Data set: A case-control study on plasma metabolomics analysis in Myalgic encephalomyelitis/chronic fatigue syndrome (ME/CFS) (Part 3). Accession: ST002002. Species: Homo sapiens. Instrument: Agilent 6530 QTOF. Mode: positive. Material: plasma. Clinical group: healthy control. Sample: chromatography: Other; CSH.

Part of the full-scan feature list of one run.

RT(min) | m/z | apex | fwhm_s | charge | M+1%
9.30 | 352.252 | 3.3e3 | 4 | - | -
9.30 | 923.706 | 2.8e3 | 5 | - | -
9.30 | 871.739 | 2.7e3 | 3 | - | -
9.31 | 352.104 | 3.2e3 | 5 | - | -
9.31 | 962.814 | 3.1e3 | 19 | 1 | 75
9.31 | 976.825 | 2.4e3 | 5 | - | -
9.31 | 283.261 | 2.4e3 | 5 | - | -
9.32 | 153.137 | 4.0e3 | 16 | - | -
9.32 | 450.351 | 2.5e3 | 5 | - | -
9.32 | 205.187 | 2.3e3 | 6 | - | -
9.33 | 1002.846 | 3.8e3 | 13 | 1 | 83
9.33 | 976.834 | 3.0e3 | 5 | - | -
9.33 | 390.288 | 3.0e3 | 6 | - | -
9.34 | 873.696 | 4.3e3 | 17 | - | -
9.34 | 989.834 | 3.8e3 | 14 | - | -
9.34 | 252.227 | 3.6e3 | 12 | - | -
9.34 | 898.759 | 2.6e3 | 6 | - | -
9.35 | 140.903 | 4.0e3 | 12 | - | -
9.36 | 886.748 | 6.6e3 | 11 | 1 | 67
9.36 | 464.375 | 3.7e3 | 3 | - | -
9.36 | 914.785 | 3.3e3 | 10 | - | -
9.36 | 874.710 | 2.9e3 | 8 | - | -
9.36 | 250.987 | 2.6e3 | 21 | - | -
9.36 | 910.780 | 2.6e3 | 4 | - | -
9.36 | 967.843 | 2.3e3 | 3 | - | -
9.37 | 924.783 | 5.4e3 | 12 | 1 | 48
9.37 | 323.195 | 2.7e3 | 6 | - | -
9.37 | 898.769 | 2.4e3 | 5 | - | -
9.38 | 912.779 | 9.1e3 | 7 | 1 | 70
9.38 | 953.832 | 6.7e3 | 16 | - | -
9.38 | 936.793 | 6.6e3 | 7 | 1 | 60
9.38 | 300.285 | 5.0e3 | 4 | - | -
9.38 | 752.565 | 2.9e3 | 26 | - | -
9.38 | 967.826 | 2.4e3 | 5 | - | -
9.39 | 899.713 | 9.9e3 | 6 | 1 | 71
9.39 | 956.829 | 2.4e3 | 5 | - | -
9.40 | 440.215 | 5.2e3 | 12 | - | -
9.40 | 125.985 | 2.3e3 | 3 | - | -
9.41 | 863.694 | 8.4e3 | 6 | 1 | 81
9.41 | 923.761 | 5.8e3 | 7 | - | -
9.42 | 907.729 | 1.0e4 | 6 | 1 | 83
9.42 | 885.676 | 4.9e3 | 5 | - | -
9.42 | 883.738 | 2.6e3 | 4 | - | -
9.42 | 269.248 | 2.5e3 | 11 | - | -
9.43 | 1014.848 | 6.1e3 | 8 | 1 | 79
9.43 | 390.279 | 3.1e3 | 5 | - | -
9.43 | 167.149 | 2.5e3 | 4 | - | -
9.44 | 922.768 | 8.1e3 | 12 | - | -
9.44 | 352.247 | 3.7e3 | 8 | - | -
9.45 | 228.109 | 4.4e3 | 4 | - | -
9.45 | 480.395 | 4.4e3 | 17 | - | -
9.45 | 1029.866 | 4.1e3 | 8 | 1 | 54
9.45 | 302.145 | 3.8e3 | 49 | - | -
9.45 | 230.138 | 3.5e3 | 18 | - | -
9.45 | 178.121 | 3.0e3 | 10 | - | -
9.45 | 954.832 | 2.7e3 | 14 | - | -
9.46 | 972.788 | 2.6e3 | 13 | - | -
9.46 | 283.261 | 2.5e3 | 16 | - | -
9.46 | 548.930 | 2.5e3 | 8 | - | -
9.46 | 252.224 | 2.4e3 | 6 | - | -
9.46 | 198.182 | 2.5e3 | 9 | - | -
9.47 | 1028.863 | 5.1e3 | 6 | - | -
9.47 | 968.780 | 3.3e3 | 5 | - | -
9.47 | 740.681 | 3.1e3 | 5 | - | -
9.48 | 238.207 | 3.4e3 | 8 | - | -
9.48 | 949.746 | 3.0e3 | 5 | - | -
9.48 | 390.286 | 2.3e3 | 11 | - | -
9.49 | 994.788 | 2.3e3 | 7 | 1 | 75
9.51 | 606.973 | 2.9e3 | 28 | - | -
9.51 | 368.424 | 2.4e3 | 8 | - | -
9.51 | 766.689 | 7.7e3 | 6 | 1 | 54
9.51 | 836.767 | 4.7e3 | 5 | 1 | 52
9.51 | 850.782 | 3.8e3 | 6 | - | -
9.51 | 200.072 | 2.6e3 | 3 | - | -
9.51 | 151.096 | 2.5e3 | 8 | - | -
9.51 | 196.864 | 2.3e3 | 4 | - | -
9.52 | 338.092 | 4.9e3 | 19 | - | -
9.52 | 199.174 | 3.1e3 | 20 | - | -
9.52 | 205.188 | 2.7e3 | 19 | - | -
9.52 | 450.354 | 2.5e3 | 11 | - | -
9.53 | 924.800 | 2.7e3 | 3 | - | -
9.53 | 797.661 | 2.5e3 | 7 | 1 | 61
9.55 | 877.806 | 5.1e3 | 6 | - | -
9.55 | 368.272 | 2.6e3 | 6 | - | -
9.55 | 834.750 | 2.4e3 | 7 | - | -
9.56 | 927.800 | 2.6e3 | 4 | - | -
9.56 | 862.782 | 1.1e4 | 7 | 1 | 66
9.56 | 228.106 | 4.4e3 | 13 | - | -
9.56 | 882.754 | 4.1e3 | 18 | 1 | 69
9.56 | 732.665 | 2.4e3 | 5 | 1 | 69
9.57 | 876.799 | 7.7e3 | 7 | - | -
9.57 | 662.586 | 4.9e3 | 6 | 1 | 62
9.57 | 480.391 | 4.2e3 | 2 | - | -
9.57 | 821.728 | 3.7e3 | 7 | - | -
9.57 | 256.819 | 3.1e3 | 11 | - | -
9.57 | 281.164 | 2.9e3 | 10 | - | -
9.57 | 746.682 | 2.8e3 | 6 | - | -
9.57 | 200.075 | 2.8e3 | 13 | - | -
9.58 | 856.739 | 4.9e3 | 13 | 1 | 65
9.59 | 823.680 | 6.6e3 | 6 | 1 | 61
9.59 | 874.781 | 5.0e3 | 8 | 1 | 56
9.59 | 440.218 | 4.0e3 | 20 | - | -
9.59 | 861.769 | 2.6e3 | 7 | - | -
9.60 | 748.037 | 3.1e3 | 101 | - | -
9.60 | 370.352 | 2.4e3 | 5 | - | -
9.60 | 864.783 | 2.4e3 | 9 | - | -
9.61 | 194.118 | 4.1e3 | 38 | - | -
9.61 | 195.122 | 3.5e3 | 5 | - | -
9.61 | 778.624 | 2.4e3 | 7 | 1 | 65
9.61 | 860.767 | 3.7e3 | 6 | - | -
9.61 | 550.627 | 3.5e3 | 17 | - | -
9.61 | 381.285 | 3.3e3 | 39 | - | -
9.62 | 493.407 | 6.6e3 | 54 | - | -
9.62 | 992.855 | 4.9e3 | 5 | - | -
9.62 | 949.788 | 3.2e3 | 6 | - | -
9.62 | 214.089 | 2.4e3 | 3 | - | -
9.62 | 560.948 | 2.4e3 | 7 | - | -
9.63 | 925.730 | 7.7e3 | 8 | - | -
9.63 | 562.950 | 5.3e3 | 19 | - | -
9.63 | 950.805 | 3.7e3 | 10 | - | -
9.63 | 976.830 | 3.6e3 | 11 | 1 | 83
9.64 | 886.785 | 8.4e3 | 3 | 1 | 67
9.64 | 962.814 | 3.4e3 | 8 | 1 | 63
9.64 | 548.929 | 2.9e3 | 10 | - | -
9.65 | 167.150 | 2.8e3 | 7 | - | -
9.65 | 931.838 | 2.7e3 | 5 | - | -
9.65 | 254.823 | 2.6e3 | 54 | - | -
9.65 | 900.787 | 9.1e3 | 13 | - | -
9.65 | 230.140 | 3.2e3 | 5 | - | -
9.65 | 1014.842 | 2.3e3 | 5 | 1 | 76
9.66 | 352.110 | 2.4e3 | 7 | - | -
9.67 | 970.788 | 1.0e4 | 7 | 1 | 81
9.67 | 944.774 | 8.4e3 | 5 | 1 | 70
9.68 | 1040.860 | 3.4e3 | 6 | 1 | 82
9.68 | 178.117 | 2.9e3 | 3 | - | -
9.68 | 272.262 | 2.8e3 | 13 | - | -
9.68 | 862.765 | 2.4e3 | 7 | - | -
9.70 | 730.644 | 5.7e3 | 4 | - | -
9.70 | 731.651 | 4.4e3 | 6 | - | -
9.70 | 134.099 | 2.7e3 | 4 | - | -
9.72 | 912.797 | 1.1e4 | 13 | - | -
9.72 | 744.663 | 6.3e3 | 7 | - | -
9.72 | 228.105 | 5.0e3 | 23 | - | -
9.72 | 822.767 | 3.2e3 | 5 | - | -
9.72 | 606.971 | 3.0e3 | 6 | - | -
9.72 | 780.700 | 2.7e3 | 10 | - | -
9.72 | 911.785 | 2.6e3 | 10 | - | -
9.72 | 281.167 | 2.5e3 | 7 | - | -
9.72 | 778.590 | 2.4e3 | 3 | - | -
9.73 | 715.613 | 8.1e3 | 6 | 1 | 62
9.73 | 694.560 | 7.3e3 | 6 | 1 | 32
9.73 | 303.305 | 3.4e3 | 6 | - | -
9.74 | 480.396 | 5.2e3 | 11 | - | -
9.74 | 195.121 | 4.1e3 | 4 | - | -
9.74 | 671.578 | 2.6e3 | 6 | - | -
9.75 | 913.802 | 7.1e3 | 12 | - | -
9.75 | 548.927 | 2.8e3 | 14 | - | -
9.75 | 888.779 | 9.5e3 | 5 | - | -
9.75 | 159.030 | 2.3e3 | 4 | - | -
9.76 | 808.751 | 5.9e3 | 6 | 1 | 58
9.76 | 745.670 | 4.0e3 | 8 | - | -
9.76 | 352.252 | 3.6e3 | 5 | - | -
9.76 | 937.797 | 3.5e3 | 10 | - | -
9.76 | 551.924 | 3.1e3 | 5 | - | -
9.76 | 368.267 | 2.5e3 | 12 | - | -
9.76 | 985.860 | 2.3e3 | 8 | - | -
9.76 | 862.769 | 2.3e3 | 9 | - | -
9.77 | 156.114 | 8.3e3 | 114 | - | -
9.77 | 917.703 | 4.5e3 | 7 | 1 | 68
9.77 | 566.945 | 4.0e3 | 46 | - | -
9.77 | 958.846 | 3.9e3 | 9 | - | -
9.77 | 960.693 | 2.7e3 | 6 | - | -
9.77 | 957.864 | 2.5e3 | 6 | - | -
9.77 | 919.732 | 2.5e3 | 5 | - | -
9.77 | 950.816 | 2.4e3 | 5 | - | -
9.79 | 806.722 | 4.1e3 | 8 | - | -
9.79 | 195.123 | 4.0e3 | 15 | - | -
9.79 | 908.773 | 4.0e3 | 9 | 1 | 65
9.79 | 984.860 | 3.4e3 | 9 | - | -
9.79 | 919.716 | 2.9e3 | 5 | - | -
9.79 | 933.667 | 2.4e3 | 9 | - | -
9.79 | 544.918 | 2.3e3 | 7 | - | -
9.79 | 205.187 | 2.3e3 | 16 | - | -
9.80 | 1005.866 | 1.0e4 | 7 | - | -
9.80 | 976.833 | 3.8e3 | 8 | 1 | 84
9.80 | 962.805 | 3.7e3 | 6 | - | -
9.80 | 891.694 | 3.1e3 | 5 | - | -
9.80 | 891.682 | 3.6e3 | 14 | - | -
9.80 | 150.027 | 2.3e3 | 20 | - | -
9.81 | 951.748 | 6.4e3 | 7 | - | -
9.81 | 833.741 | 4.7e3 | 8 | 1 | 50
9.81 | 962.818 | 3.7e3 | 3 | 1 | 64
9.81 | 338.094 | 3.4e3 | 6 | - | -
9.81 | 970.824 | 2.9e3 | 4 | - | -
9.81 | 807.725 | 2.4e3 | 9 | - | -
9.82 | 973.803 | 7.4e3 | 8 | - | -
9.82 | 252.228 | 3.8e3 | 25 | - | -
9.82 | 592.954 | 2.9e3 | 25 | - | -
9.83 | 138.126 | 4.2e3 | 38 | - | -
9.83 | 381.285 | 3.6e3 | 18 | - | -
9.83 | 390.281 | 2.3e3 | 4 | - | -
9.84 | 1030.877 | 8.9e3 | 7 | 1 | 71
9.85 | 832.738 | 8.3e3 | 8 | - | -
9.85 | 974.805 | 4.1e3 | 9 | 1 | 58
9.86 | 242.119 | 2.9e3 | 3 | - | -
9.87 | 551.928 | 3.9e3 | 31 | - | -
9.87 | 440.216 | 3.6e3 | 15 | - | -
9.87 | 533.911 | 2.5e3 | 3 | - | -
9.87 | 1002.838 | 2.5e3 | 9 | - | -
9.88 | 303.308 | 3.9e3 | 13 | - | -
9.89 | 735.550 | 3.3e3 | 7 | - | -
9.89 | 269.248 | 2.6e3 | 4 | - | -
9.89 | 390.288 | 2.5e3 | 7 | - | -
9.90 | 275.275 | 3.3e3 | 33 | - | -
9.90 | 863.711 | 3.1e3 | 5 | - | -
9.90 | 743.647 | 2.9e3 | 2 | - | -
9.91 | 756.663 | 9.1e3 | 6 | 1 | 59
9.91 | 736.552 | 2.6e3 | 8 | 1 | 49
9.92 | 770.681 | 1.1e4 | 5 | 1 | 53
9.92 | 752.565 | 4.2e3 | 30 | - | -
9.92 | 697.592 | 2.8e3 | 5 | 1 | 51
9.92 | 778.600 | 2.4e3 | 7 | - | -
9.92 | 254.822 | 2.3e3 | 20 | - | -
9.93 | 742.633 | 9.0e3 | 5 | - | -
9.93 | 338.091 | 3.3e3 | 7 | - | -
9.93 | 252.224 | 3.2e3 | 9 | - | -
9.94 | 242.225 | 4.3e3 | 23 | - | -
9.94 | 242.121 | 3.1e3 | 9 | - | -
9.95 | 838.782 | 5.3e3 | 6 | 1 | 57
9.95 | 138.906 | 4.3e3 | 13 | - | -
9.95 | 908.771 | 3.6e3 | 7 | 1 | 73
9.95 | 198.861 | 2.5e3 | 31 | - | -
9.95 | 256.821 | 3.4e3 | 7 | - | -
9.95 | 254.242 | 3.4e3 | 28 | - | -
9.97 | 352.247 | 5.7e3 | 12 | - | -
9.97 | 134.100 | 3.0e3 | 16 | - | -
9.97 | 880.817 | 2.8e3 | 6 | - | -
9.97 | 548.925 | 2.8e3 | 12 | - | -
9.97 | 269.252 | 2.5e3 | 10 | - | -
9.98 | 768.705 | 7.9e3 | 6 | 1 | 48
9.98 | 939.815 | 5.2e3 | 7 | - | -
9.99 | 706.650 | 7.7e3 | 5 | 1 | 47
9.99 | 903.747 | 5.8e3 | 3 | - | -
9.99 | 258.099 | 3.5e3 | 7 | - | -
9.99 | 535.915 | 3.4e3 | 7 | - | -
9.99 | 836.766 | 2.5e3 | 4 | - | -
9.99 | 388.259 | 2.3e3 | 3 | - | -
10.00 | 368.273 | 3.0e3 | 4 | - | -
10.00 | 256.819 | 2.4e3 | 8 | - | -
10.00 | 199.171 | 2.3e3 | 9 | - | -
10.00 | 952.827 | 1.0e4 | 8 | - | -
10.00 | 978.845 | 7.8e3 | 8 | 1 | 68
10.00 | 720.661 | 7.6e3 | 4 | - | -
10.00 | 879.818 | 5.4e3 | 6 | - | -
10.00 | 242.226 | 3.2e3 | 8 | - | -
10.00 | 126.106 | 2.8e3 | 6 | - | -
10.01 | 764.576 | 8.4e3 | 71 | - | -
10.01 | 964.827 | 6.8e3 | 6 | 1 | 54
10.01 | 862.780 | 6.8e3 | 6 | 1 | 56
10.01 | 647.575 | 3.4e3 | 6 | - | -
10.01 | 943.714 | 3.3e3 | 4 | - | -
10.02 | 934.805 | 3.5e3 | 3 | - | -
10.02 | 1317.124 | 3.1e3 | 5 | - | -
10.03 | 236.167 | 4.8e3 | 46 | - | -
10.03 | 252.227 | 3.3e3 | 16 | - | -
10.03 | 199.175 | 2.8e3 | 5 | - | -
10.04 | 889.797 | 1.1e4 | 6 | - | -
10.04 | 230.138 | 4.3e3 | 18 | - | -
10.05 | 592.955 | 2.6e3 | 24 | - | -
10.05 | 368.421 | 2.4e3 | 7 | - | -
10.05 | 136.065 | 3.4e3 | 9 | - | -
10.05 | 302.148 | 2.4e3 | 4 | - | -
10.06 | 867.685 | 5.2e3 | 6 | 1 | 65
10.07 | 381.285 | 4.1e3 | 6 | - | -
10.08 | 909.672 | 3.7e3 | 5 | - | -
10.08 | 238.210 | 3.1e3 | 8 | - | -
10.08 | 1680.426 | 3.1e3 | 4 | 1 | 139
10.08 | 338.096 | 2.5e3 | 5 | - | -
10.09 | 993.649 | 2.6e3 | 10 | - | -
10.09 | 550.627 | 3.2e3 | 21 | - | -
10.10 | 275.276 | 3.2e3 | 9 | - | -
10.10 | 960.850 | 3.0e3 | 5 | - | -
10.12 | 941.830 | 9.4e3 | 10 | - | -
10.12 | 300.287 | 4.3e3 | 34 | - | -
10.12 | 711.543 | 2.7e3 | 3 | - | -
10.13 | 464.373 | 6.5e3 | 20 | 1 | 34
10.13 | 663.452 | 5.2e3 | 16 | - | -
10.13 | 985.889 | 5.0e3 | 3 | - | -
10.14 | 935.682 | 1.1e4 | 7 | 1 | 74
10.14 | 694.629 | 3.7e3 | 8 | - | -
10.14 | 1053.601 | 2.9e3 | 8 | - | -
10.14 | 272.260 | 2.7e3 | 20 | - | -
10.14 | 449.337 | 2.5e3 | 3 | - | -
10.14 | 936.792 | 4.1e3 | 3 | 1 | 88
10.14 | 963.701 | 3.7e3 | 3 | 1 | 75
10.14 | 239.146 | 3.1e3 | 3 | - | -
10.14 | 881.753 | 2.9e3 | 4 | - | -
10.14 | 1019.653 | 2.4e3 | 7 | - | -
10.15 | 959.871 | 9.8e3 | 8 | 1 | 34
10.15 | 972.823 | 9.2e3 | 3 | - | -
10.15 | 995.642 | 2.9e3 | 6 | - | -
10.15 | 1051.601 | 2.5e3 | 6 | 1 | 90
10.16 | 974.814 | 9.0e3 | 10 | - | -
10.16 | 939.809 | 7.1e3 | 5 | - | -
10.16 | 919.714 | 6.2e3 | 6 | 1 | 70
10.16 | 305.246 | 3.9e3 | 5 | - | -
10.16 | 753.532 | 2.9e3 | 5 | 1 | 73
10.16 | 783.719 | 2.3e3 | 5 | - | -
10.17 | 961.701 | 7.2e3 | 7 | 1 | 84
10.17 | 716.632 | 6.2e3 | 6 | - | -
10.19 | 910.784 | 1.1e4 | 8 | - | -
10.19 | 1041.935 | 4.7e3 | 6 | 1 | 94
10.19 | 230.141 | 4.0e3 | 6 | - | -
10.19 | 281.167 | 2.9e3 | 5 | - | -
10.19 | 1368.154 | 7.3e3 | 6 | 1 | 115
10.19 | 393.289 | 4.3e3 | 10 | - | -
10.19 | 323.195 | 2.5e3 | 8 | - | -
10.20 | 711.548 | 4.9e3 | 6 | 1 | 61
10.20 | 782.722 | 4.5e3 | 6 | - | -
10.20 | 368.272 | 4.0e3 | 11 | - | -
10.21 | 975.816 | 8.4e3 | 14 | 1 | 60
10.21 | 480.394 | 8.2e3 | 23 | 1 | 23
10.21 | 911.785 | 7.5e3 | 8 | - | -
10.21 | 964.819 | 3.7e3 | 5 | 1 | 48
10.21 | 136.064 | 3.4e3 | 4 | - | -
10.21 | 353.253 | 2.7e3 | 7 | - | -
10.21 | 839.713 | 2.6e3 | 7 | - | -
10.21 | 414.269 | 2.6e3 | 4 | - | -
10.22 | 746.677 | 1.0e4 | 7 | 1 | 49
10.23 | 1006.876 | 1.0e4 | 6 | 1 | 71
10.23 | 732.664 | 8.1e3 | 5 | 1 | 57
10.23 | 953.770 | 4.8e3 | 10 | - | -
10.23 | 839.705 | 3.1e3 | 6 | 1 | 85
10.23 | 979.836 | 2.3e3 | 2 | - | -
10.24 | 1018.876 | 1.0e4 | 8 | 1 | 64
10.24 | 547.923 | 6.6e3 | 4 | - | -
10.24 | 1032.893 | 5.3e3 | 6 | 1 | 80
10.24 | 238.210 | 3.3e3 | 2 | - | -
10.24 | 892.820 | 2.4e3 | 5 | - | -
10.24 | 390.285 | 2.5e3 | 11 | - | -
10.25 | 435.318 | 2.9e3 | 5 | - | -
10.25 | 338.090 | 2.9e3 | 6 | - | -
10.26 | 959.868 | 3.8e3 | 4 | - | -
10.26 | 533.905 | 3.1e3 | 5 | - | -
10.26 | 548.925 | 2.5e3 | 14 | - | -
10.26 | 560.949 | 2.5e3 | 12 | - | -
10.27 | 453.227 | 5.4e3 | 9 | - | -
10.27 | 242.224 | 4.0e3 | 8 | - | -
10.27 | 254.243 | 3.4e3 | 7 | - | -
10.28 | 214.192 | 1.0e4 | 11 | - | -
10.28 | 932.852 | 9.1e3 | 6 | 1 | 28
10.28 | 252.228 | 3.4e3 | 7 | - | -
10.28 | 256.819 | 3.1e3 | 8 | - | -
10.28 | 592.946 | 2.8e3 | 5 | 1 | 57
10.28 | 283.263 | 2.8e3 | 5 | - | -
10.29 | 135.084 | 6.0e3 | 13 | - | -
10.29 | 566.943 | 3.4e3 | 11 | - | -
10.29 | 865.725 | 8.8e3 | 8 | - | -
10.29 | 255.235 | 6.0e3 | 14 | 1 | 22
10.30 | 435.322 | 4.0e3 | 13 | - | -
10.30 | 196.865 | 3.4e3 | 8 | - | -
10.31 | 972.884 | 3.9e3 | 9 | 1 | 31
10.31 | 1021.892 | 3.4e3 | 3 | 1 | 72
10.31 | 338.094 | 3.2e3 | 6 | - | -
10.32 | 199.174 | 3.2e3 | 10 | - | -
10.32 | 198.862 | 2.7e3 | 7 | - | -
10.33 | 866.737 | 5.0e3 | 6 | - | -
10.33 | 967.845 | 3.9e3 | 9 | - | -
10.34 | 710.680 | 1.0e4 | 4 | 1 | 53
10.34 | 724.695 | 9.9e3 | 3 | 1 | 57
10.34 | 891.744 | 8.1e3 | 5 | 1 | 69
10.34 | 645.557 | 7.3e3 | 4 | 1 | 47
10.34 | 682.648 | 4.5e3 | 3 | 1 | 70
10.34 | 696.653 | 4.4e3 | 2 | - | -
10.34 | 1242.107 | 3.9e3 | 2 | 1 | 89
10.34 | 1034.905 | 3.2e3 | 10 | 1 | 86
10.34 | 138.907 | 3.0e3 | 12 | - | -
10.34 | 151.095 | 2.5e3 | 15 | - | -
10.34 | 198.182 | 2.4e3 | 9 | - | -
10.34 | 716.633 | 8.1e3 | 6 | - | -
10.34 | 980.860 | 6.8e3 | 14 | 1 | 73
10.34 | 1020.894 | 6.8e3 | 5 | 1 | 73
10.34 | 413.266 | 6.4e3 | 15 | - | -
10.34 | 381.281 | 4.2e3 | 7 | - | -
10.34 | 704.635 | 3.1e3 | 6 | 1 | 65
10.34 | 205.186 | 2.9e3 | 2 | - | -
10.35 | 140.903 | 2.6e3 | 8 | - | -
10.36 | 493.407 | 8.2e3 | 43 | - | -
10.36 | 955.829 | 6.4e3 | 3 | - | -
10.36 | 991.917 | 3.1e3 | 6 | - | -
10.36 | 919.717 | 2.5e3 | 4 | 1 | 86
10.37 | 1294.139 | 1.1e4 | 4 | 1 | 104
10.37 | 283.262 | 3.3e3 | 9 | - | -
10.37 | 159.030 | 2.6e3 | 2 | - | -
10.38 | 913.798 | 7.7e3 | 14 | - | -
10.38 | 352.248 | 7.4e3 | 8 | - | -
10.38 | 936.801 | 4.6e3 | 9 | - | -
10.38 | 692.630 | 4.0e3 | 5 | - | -
10.38 | 992.914 | 3.4e3 | 4 | - | -
10.38 | 939.812 | 3.1e3 | 8 | - | -
